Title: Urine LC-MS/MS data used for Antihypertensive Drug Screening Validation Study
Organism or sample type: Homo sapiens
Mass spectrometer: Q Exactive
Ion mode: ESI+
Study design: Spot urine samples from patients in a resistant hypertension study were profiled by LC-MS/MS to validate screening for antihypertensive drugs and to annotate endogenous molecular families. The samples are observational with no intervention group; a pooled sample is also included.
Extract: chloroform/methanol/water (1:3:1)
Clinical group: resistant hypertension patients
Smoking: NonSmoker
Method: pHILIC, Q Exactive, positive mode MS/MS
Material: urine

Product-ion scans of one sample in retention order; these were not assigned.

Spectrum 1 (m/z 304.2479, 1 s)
<productMz>53.0027 55.0547 69.0700 111.1163 199.1684</productMz>
<h>5.12 10.78 76.46 100.00 14.07</h>

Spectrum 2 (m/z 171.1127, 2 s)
<productMz>55.0542 57.0573 72.0445 83.0850 84.0801 89.0706 108.0803 125.1076 154.0865 171.1133</productMz>
<h>7.75 6.68 20.21 4.13 8.66 9.84 9.52 100.00 4.03 85.40</h>

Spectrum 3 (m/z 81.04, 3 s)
<productMz>53.9978 54.0343</productMz>
<h>43.80 100.00</h>

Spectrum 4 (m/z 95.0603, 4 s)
<productMz>53.9977 54.0342 68.0496 95.0600</productMz>
<h>100.00 78.27 4.40 44.38</h>

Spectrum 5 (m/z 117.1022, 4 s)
<productMz>50.0782 59.0493 72.0445 74.0965 100.0754 117.1026</productMz>
<h>4.53 4.36 69.24 100.00 64.50 25.07</h>

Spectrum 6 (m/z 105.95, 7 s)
<productMz>54.9204 58.0654 62.9288 98.9847 102.0410</productMz>
<h>40.77 100.00 39.75 50.54 45.83</h>

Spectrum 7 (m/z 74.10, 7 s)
<productMz>57.0452 74.0965</productMz>
<h>68.60 100.00</h>

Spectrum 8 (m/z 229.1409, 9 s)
<productMz>52.8999 70.0649 142.0865</productMz>
<h>17.02 100.00 39.10</h>

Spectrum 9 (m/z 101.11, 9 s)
<productMz>59.0606 60.0448 101.1070</productMz>
<h>100.00 33.50 57.57</h>

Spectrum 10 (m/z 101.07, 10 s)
<productMz>59.0607 60.0445</productMz>
<h>100.00 41.75</h>

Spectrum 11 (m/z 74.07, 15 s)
<productMz>57.0451 74.0710</productMz>
<h>100.00 32.55</h>

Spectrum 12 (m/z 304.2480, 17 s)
<productMz>53.0027 55.0547 69.0700 111.1163 199.1684</productMz>
<h>5.77 11.75 81.25 100.00 15.32</h>

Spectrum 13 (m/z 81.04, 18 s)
<productMz>53.9977 54.0343</productMz>
<h>36.77 100.00</h>

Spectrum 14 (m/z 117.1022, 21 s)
<productMz>59.0493 72.0445 74.0965 97.9984 100.0753 108.0740 117.1026</productMz>
<h>5.45 66.80 100.00 5.29 46.78 5.18 30.52</h>

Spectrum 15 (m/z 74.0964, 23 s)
<productMz>57.0451 60.3735 70.9754 74.0964</productMz>
<h>30.71 1.45 1.50 100.00</h>

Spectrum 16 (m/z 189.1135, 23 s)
<productMz>62.9819 64.9273 66.0340 107.0603 123.9648 134.0094 148.0867 160.0122 162.2058 168.1485 189.1121</productMz>
<h>5.37 5.78 49.63 100.00 4.74 4.55 48.75 4.66 5.47 5.43 83.01</h>

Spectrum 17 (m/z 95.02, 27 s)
<productMz>53.9977 54.0343 68.0496</productMz>
<h>100.00 65.09 4.65</h>

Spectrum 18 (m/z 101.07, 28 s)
<productMz>55.0101 56.0497 59.0606 60.0449</productMz>
<h>4.24 10.04 100.00 46.89</h>

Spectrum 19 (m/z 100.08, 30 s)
<productMz>55.0543 58.0290 82.0652 83.0492 83.0858</productMz>
<h>100.00 39.45 29.91 25.65 49.75</h>

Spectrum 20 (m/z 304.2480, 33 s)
<productMz>53.0027 55.0547 69.0699 111.1173 199.1681</productMz>
<h>6.95 14.38 87.30 100.00 11.58</h>

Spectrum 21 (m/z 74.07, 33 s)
<productMz>57.0451 57.0704 74.0710</productMz>
<h>100.00 4.12 34.29</h>

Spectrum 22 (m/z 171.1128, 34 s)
<productMz>55.0542 57.0573 72.0446 83.0850 84.0809 89.0709 108.0804 112.0756 125.1076 171.1134</productMz>
<h>6.71 9.67 23.89 5.67 9.01 11.96 5.74 6.17 100.00 82.47</h>

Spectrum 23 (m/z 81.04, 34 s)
<productMz>53.9977 54.0343</productMz>
<h>41.31 100.00</h>

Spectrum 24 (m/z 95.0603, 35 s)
<productMz>53.9977 54.0342 68.0496 95.0599</productMz>
<h>100.00 84.13 7.47 42.07</h>

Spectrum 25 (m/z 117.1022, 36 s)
<productMz>59.0493 72.0444 74.0964 96.0701 100.0753 100.1114 104.8468 117.1026</productMz>
<h>7.07 56.54 100.00 4.94 59.47 4.90 5.87 27.64</h>

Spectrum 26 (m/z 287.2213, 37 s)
<productMz>55.0546 65.9455 69.0700 111.1164</productMz>
<h>10.09 4.41 77.98 100.00</h>

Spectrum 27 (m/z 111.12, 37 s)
<productMz>53.0026 55.0546 69.0699 83.0599</productMz>
<h>6.27 26.20 100.00 18.37</h>

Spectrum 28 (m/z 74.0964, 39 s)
<productMz>57.0451 57.0704 69.7859 74.0963</productMz>
<h>32.98 2.46 1.63 100.00</h>

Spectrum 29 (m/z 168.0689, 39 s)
<productMz>58.0654 89.0595 95.0608 123.0107 151.0958 168.0696</productMz>
<h>15.33 18.25 17.03 19.58 5.35 100.00</h>

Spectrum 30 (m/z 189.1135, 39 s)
<productMz>62.9818 64.9273 66.0340 107.0602 123.9635 148.0864 189.1125</productMz>
<h>6.10 7.64 37.60 100.00 5.50 31.10 77.83</h>
